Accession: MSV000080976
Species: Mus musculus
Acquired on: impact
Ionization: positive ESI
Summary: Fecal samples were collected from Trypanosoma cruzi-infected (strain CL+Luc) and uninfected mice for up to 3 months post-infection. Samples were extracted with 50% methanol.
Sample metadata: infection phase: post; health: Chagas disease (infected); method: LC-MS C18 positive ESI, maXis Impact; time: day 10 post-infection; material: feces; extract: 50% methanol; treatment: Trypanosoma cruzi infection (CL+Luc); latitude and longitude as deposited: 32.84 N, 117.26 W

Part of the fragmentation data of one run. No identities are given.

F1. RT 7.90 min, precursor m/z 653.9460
651.393 <56>;
650.441 <60>;
627.418 <39>;
535.314 <48>;
419.228 <58>;
331.213 <49>;
233.179 <44>;
175.137 <81>;
117.097 <100>;
108.093 <48>

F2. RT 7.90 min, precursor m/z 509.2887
509.289 <100>;
230.071 <5>

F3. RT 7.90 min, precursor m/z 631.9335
630.383 <53>;
629.430 <54>;
605.406 <79>;
549.318 <65>;
491.287 <60>;
447.298 <53>;
433.242 <55>;
375.203 <60>;
175.139 <90>;
117.096 <100>

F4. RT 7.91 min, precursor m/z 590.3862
590.384 <100>;
555.381 <13>;
554.876 <28>;
554.372 <32>;
554.322 <3>;
532.684 <3>;
447.302 <3>;
131.076 <8>;
117.097 <6>;
103.082 <3>

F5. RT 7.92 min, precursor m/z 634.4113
634.412 <100>;
631.466 <2>;
607.363 <2>;
605.410 <3>;
549.327 <2>;
491.285 <2>;
433.242 <2>;
175.139 <3>;
117.098 <5>;
87.050 <2>

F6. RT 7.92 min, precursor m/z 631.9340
629.424 <40>;
628.913 <50>;
628.419 <57>;
605.405 <76>;
491.278 <45>;
433.241 <46>;
375.207 <54>;
175.138 <100>;
117.099 <81>;
103.046 <38>

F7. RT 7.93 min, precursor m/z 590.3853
590.382 <100>;
555.380 <10>;
554.876 <27>;
554.373 <33>;
533.022 <3>;
532.690 <3>;
389.253 <3>;
331.210 <3>;
175.137 <4>;
131.077 <8>

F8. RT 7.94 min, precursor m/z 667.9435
665.485 <52>;
665.423 <43>;
664.914 <47>;
664.412 <64>;
637.377 <32>;
634.910 <69>;
634.412 <100>;
131.075 <55>;
117.098 <48>;
103.047 <27>

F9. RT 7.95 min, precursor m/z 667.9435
665.501 <47>;
665.421 <42>;
664.757 <18>;
664.418 <28>;
634.915 <46>;
634.409 <100>;
175.137 <28>;
131.077 <40>;
117.095 <22>;
103.047 <22>

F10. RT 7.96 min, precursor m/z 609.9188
607.049 <82>;
606.730 <54>;
606.415 <93>;
583.405 <68>;
552.032 <86>;
547.684 <55>;
331.179 <57>;
279.239 <58>;
175.137 <88>;
117.097 <100>

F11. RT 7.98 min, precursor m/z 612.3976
612.396 <100>;
583.906 <2>;
583.395 <7>;
545.366 <2>;
505.330 <2>;
447.263 <4>;
279.234 <4>;
175.138 <3>;
117.098 <5>;
115.081 <3>

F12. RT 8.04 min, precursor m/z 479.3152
479.314 <100>;
477.296 <25>;
451.364 <5>;
331.266 <5>;
251.060 <5>;
231.140 <4>;
165.095 <27>;
161.140 <5>;
135.124 <6>;
121.106 <4>

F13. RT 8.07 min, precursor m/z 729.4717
729.470 <100>;
681.405 <3>;
623.358 <3>;
565.319 <3>;
449.238 <3>;
389.254 <4>;
233.180 <4>;
186.129 <4>;
175.138 <5>;
117.097 <7>

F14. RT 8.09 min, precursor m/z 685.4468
685.444 <100>;
651.397 <3>;
593.349 <3>;
477.271 <2>;
419.223 <2>;
389.255 <2>;
233.179 <3>;
175.137 <4>;
157.109 <2>;
117.096 <4>

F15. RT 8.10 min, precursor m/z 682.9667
679.458 <54>;
651.397 <36>;
419.226 <48>;
313.203 <38>;
186.130 <38>;
175.138 <95>;
157.127 <33>;
157.109 <36>;
117.097 <100>;
103.046 <46>

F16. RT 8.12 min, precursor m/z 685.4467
685.445 <100>;
656.445 <2>;
651.393 <2>;
419.226 <4>;
389.255 <3>;
313.202 <2>;
175.139 <3>;
157.109 <2>;
117.096 <3>;
103.046 <2>

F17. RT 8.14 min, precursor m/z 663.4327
663.433 <100>;
661.458 <3>;
634.435 <3>;
607.372 <2>;
549.325 <3>;
433.241 <2>;
389.245 <2>;
175.138 <4>;
117.097 <5>;
103.045 <2>

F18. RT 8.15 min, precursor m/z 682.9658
680.451 <28>;
679.956 <52>;
679.459 <100>;
593.350 <31>;
313.206 <21>;
233.179 <28>;
175.138 <53>;
131.075 <19>;
117.097 <50>;
99.086 <24>

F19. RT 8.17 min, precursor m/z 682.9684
679.961 <47>;
679.456 <100>;
678.959 <19>;
535.304 <16>;
233.179 <24>;
205.113 <19>;
175.139 <36>;
131.077 <19>;
117.096 <23>;
103.046 <23>

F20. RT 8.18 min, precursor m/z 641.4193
641.418 <100>;
621.383 <2>;
612.919 <4>;
612.411 <5>;
581.720 <3>;
581.389 <5>;
447.255 <2>;
389.252 <4>;
175.139 <4>;
117.098 <4>

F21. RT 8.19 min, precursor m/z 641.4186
641.418 <100>;
612.916 <4>;
612.414 <4>;
586.052 <3>;
505.299 <3>;
447.261 <2>;
389.248 <3>;
389.214 <2>;
175.137 <3>;
117.097 <5>

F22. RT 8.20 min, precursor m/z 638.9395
621.390 <67>;
612.916 <73>;
612.414 <100>;
581.380 <53>;
563.346 <61>;
505.301 <57>;
389.222 <50>;
175.140 <79>;
157.130 <74>;
117.097 <81>

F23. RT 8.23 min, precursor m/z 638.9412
635.936 <43>;
635.431 <100>;
612.916 <56>;
612.413 <66>;
581.242 <79>;
563.345 <35>;
505.298 <33>;
447.265 <38>;
175.138 <35>;
117.096 <89>

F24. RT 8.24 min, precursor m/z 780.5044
780.505 <100>;
778.864 <3>;
725.432 <4>;
667.378 <3>;
447.297 <4>;
377.179 <3>;
233.179 <4>;
175.138 <8>;
157.125 <3>;
117.097 <7>

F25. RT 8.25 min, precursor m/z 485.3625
485.362 <100>;
483.378 <12>

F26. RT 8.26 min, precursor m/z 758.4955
758.493 <100>;
739.450 <3>;
447.295 <3>;
233.179 <3>;
186.129 <5>;
175.138 <5>;
157.109 <4>;
117.097 <7>;
103.045 <3>;
99.086 <3>

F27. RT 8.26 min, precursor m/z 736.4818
736.479 <100>;
695.418 <3>;
637.380 <2>;
579.336 <2>;
505.332 <2>;
447.296 <3>;
389.256 <3>;
175.138 <7>;
157.110 <3>;
117.097 <7>

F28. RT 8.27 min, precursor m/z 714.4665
714.467 <100>;
709.429 <2>;
593.356 <2>;
477.273 <2>;
419.229 <2>;
389.252 <2>;
233.180 <2>;
175.138 <4>;
117.096 <7>;
99.087 <2>

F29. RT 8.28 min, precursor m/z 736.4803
736.481 <100>;
695.421 <3>;
579.339 <3>;
389.253 <3>;
186.128 <3>;
175.138 <6>;
157.126 <3>;
157.110 <3>;
117.097 <7>;
115.082 <3>

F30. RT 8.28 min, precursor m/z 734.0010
730.987 <33>;
730.494 <65>;
695.418 <56>;
463.259 <34>;
447.293 <42>;
233.180 <67>;
175.139 <70>;
157.127 <34>;
117.097 <100>;
103.046 <32>

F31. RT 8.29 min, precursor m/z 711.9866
709.437 <33>;
708.470 <35>;
651.396 <32>;
477.269 <28>;
419.233 <39>;
389.253 <35>;
233.179 <41>;
175.138 <69>;
157.127 <47>;
117.098 <100>

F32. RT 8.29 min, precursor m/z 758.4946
758.493 <100>;
623.370 <3>;
447.296 <4>;
391.199 <3>;
233.177 <4>;
186.129 <3>;
175.139 <6>;
157.109 <3>;
117.098 <5>;
99.086 <3>

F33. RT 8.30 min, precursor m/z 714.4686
714.466 <100>;
709.435 <3>;
477.265 <2>;
419.230 <2>;
389.253 <4>;
186.128 <2>;
175.138 <5>;
157.108 <3>;
117.097 <5>;
103.045 <2>

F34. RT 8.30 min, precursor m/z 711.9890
709.439 <36>;
708.474 <47>;
593.349 <32>;
477.267 <37>;
447.295 <33>;
389.250 <30>;
233.178 <40>;
175.138 <100>;
157.109 <43>;
117.097 <62>

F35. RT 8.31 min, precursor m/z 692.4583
692.454 <100>;
665.411 <3>;
491.286 <3>;
447.298 <3>;
433.244 <2>;
389.255 <3>;
233.179 <3>;
175.138 <4>;
157.109 <3>;
117.098 <4>

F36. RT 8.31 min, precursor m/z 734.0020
730.992 <32>;
730.494 <100>;
729.989 <18>;
695.425 <19>;
447.292 <17>;
389.254 <23>;
233.179 <16>;
186.131 <15>;
175.138 <42>;
117.097 <61>

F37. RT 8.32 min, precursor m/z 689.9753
686.449 <44>;
663.453 <42>;
491.288 <56>;
447.293 <42>;
433.244 <53>;
389.254 <45>;
375.203 <43>;
233.180 <59>;
175.138 <100>;
117.097 <88>

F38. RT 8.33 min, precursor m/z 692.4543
692.455 <100>;
665.412 <4>;
663.449 <2>;
607.368 <3>;
549.325 <3>;
491.285 <2>;
375.203 <2>;
175.138 <5>;
157.109 <2>;
117.098 <7>

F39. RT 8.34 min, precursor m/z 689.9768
686.465 <60>;
665.414 <48>;
607.370 <46>;
549.327 <37>;
447.296 <37>;
433.250 <44>;
175.138 <100>;
157.129 <41>;
117.098 <83>;
87.053 <46>

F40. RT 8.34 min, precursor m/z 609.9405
607.057 <48>;
606.723 <97>;
606.388 <74>;
505.338 <50>;
447.298 <60>;
389.253 <93>;
369.356 <75>;
313.201 <54>;
133.093 <51>;
117.098 <100>

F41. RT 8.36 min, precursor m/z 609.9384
606.725 <94>;
606.390 <97>;
563.383 <46>;
505.336 <75>;
447.296 <88>;
389.248 <50>;
369.354 <38>;
313.201 <37>;
175.140 <48>;
117.098 <100>

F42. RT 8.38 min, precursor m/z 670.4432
670.438 <100>;
667.738 <3>;
641.444 <5>;
621.385 <3>;
505.299 <4>;
447.298 <3>;
447.258 <4>;
175.137 <4>;
117.096 <6>;
87.052 <3>

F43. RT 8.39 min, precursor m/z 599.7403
597.342 <42>;
563.376 <51>;
513.311 <50>;
505.335 <43>;
484.296 <39>;
447.294 <45>;
389.254 <63>;
331.212 <44>;
175.140 <58>;
117.096 <100>

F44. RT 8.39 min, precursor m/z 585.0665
583.393 <45>;
563.375 <44>;
505.336 <46>;
491.306 <60>;
447.292 <86>;
437.233 <56>;
389.255 <61>;
313.204 <53>;
175.140 <60>;
117.098 <100>

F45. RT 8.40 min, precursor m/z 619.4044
619.405 <100>;
617.073 <8>;
616.736 <29>;
616.400 <58>;
616.067 <31>;
583.894 <28>;
583.393 <22>;
389.251 <7>;
175.139 <8>;
117.096 <7>

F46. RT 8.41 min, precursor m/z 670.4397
670.440 <100>;
641.941 <4>;
641.434 <5>;
563.339 <3>;
505.297 <3>;
447.249 <4>;
389.250 <4>;
389.219 <3>;
175.137 <4>;
117.097 <4>

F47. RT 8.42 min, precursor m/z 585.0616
583.390 <62>;
563.380 <36>;
549.348 <43>;
505.331 <34>;
447.300 <43>;
429.278 <38>;
389.250 <38>;
331.208 <35>;
175.139 <48>;
117.098 <100>

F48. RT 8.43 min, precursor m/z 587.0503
587.048 <100>;
584.707 <8>;
584.374 <9>;
505.334 <13>;
487.329 <8>;
447.291 <14>;
389.255 <24>;
313.201 <7>;
175.137 <11>;
117.096 <19>

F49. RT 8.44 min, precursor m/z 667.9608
665.763 <20>;
665.433 <48>;
665.097 <100>;
664.951 <21>;
664.764 <74>;
664.451 <44>;
641.442 <27>;
610.072 <22>;
389.258 <22>;
117.096 <29>

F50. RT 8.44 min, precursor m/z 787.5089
787.512 <100>;
681.405 <4>;
447.295 <6>;
389.255 <4>;
233.179 <3>;
186.129 <4>;
175.138 <6>;
158.081 <3>;
157.110 <3>;
117.096 <8>

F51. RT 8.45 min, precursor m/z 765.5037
765.499 <100>;
579.335 <3>;
447.295 <3>;
389.254 <3>;
233.181 <3>;
186.130 <4>;
175.138 <5>;
157.108 <3>;
117.097 <6>;
103.046 <3>

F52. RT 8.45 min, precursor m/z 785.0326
782.022 <36>;
781.519 <73>;
781.026 <41>;
681.402 <33>;
505.333 <28>;
389.255 <34>;
175.137 <100>;
157.128 <46>;
117.096 <83>;
115.081 <33>

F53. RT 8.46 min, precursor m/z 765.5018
765.499 <100>;
753.462 <4>;
637.376 <3>;
463.253 <3>;
389.253 <4>;
186.129 <4>;
175.137 <4>;
157.109 <4>;
117.097 <7>;
99.088 <3>

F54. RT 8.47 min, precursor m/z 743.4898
743.485 <100>;
709.437 <4>;
651.388 <3>;
593.353 <3>;
447.294 <4>;
389.253 <4>;
233.178 <4>;
186.130 <5>;
175.137 <5>;
117.098 <6>

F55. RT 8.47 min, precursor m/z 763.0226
759.512 <46>;
695.420 <36>;
447.293 <38>;
389.254 <35>;
233.180 <33>;
186.128 <38>;
175.137 <67>;
157.126 <33>;
117.097 <100>;
103.045 <46>

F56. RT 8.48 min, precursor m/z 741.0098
737.493 <38>;
709.435 <27>;
447.292 <38>;
389.253 <36>;
233.178 <39>;
186.128 <33>;
175.139 <54>;
157.126 <41>;
117.097 <100>;
115.081 <28>

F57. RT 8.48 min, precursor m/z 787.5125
787.513 <100>;
739.448 <4>;
447.295 <5>;
389.255 <5>;
233.179 <5>;
186.128 <5>;
175.137 <10>;
158.080 <4>;
117.097 <11>;
99.086 <5>

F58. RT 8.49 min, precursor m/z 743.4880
743.487 <100>;
505.338 <3>;
447.293 <3>;
389.253 <3>;
233.178 <3>;
186.130 <3>;
175.139 <5>;
117.097 <8>;
103.046 <3>;
99.088 <3>

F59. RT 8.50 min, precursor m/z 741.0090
737.490 <37>;
709.441 <38>;
651.391 <40>;
447.296 <54>;
233.179 <46>;
186.130 <49>;
175.138 <95>;
157.128 <48>;
117.096 <100>;
99.088 <39>

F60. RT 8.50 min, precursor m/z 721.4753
721.474 <100>;
718.465 <3>;
665.406 <3>;
549.323 <3>;
491.281 <3>;
447.294 <3>;
233.180 <3>;
186.130 <3>;
175.136 <6>;
117.097 <5>
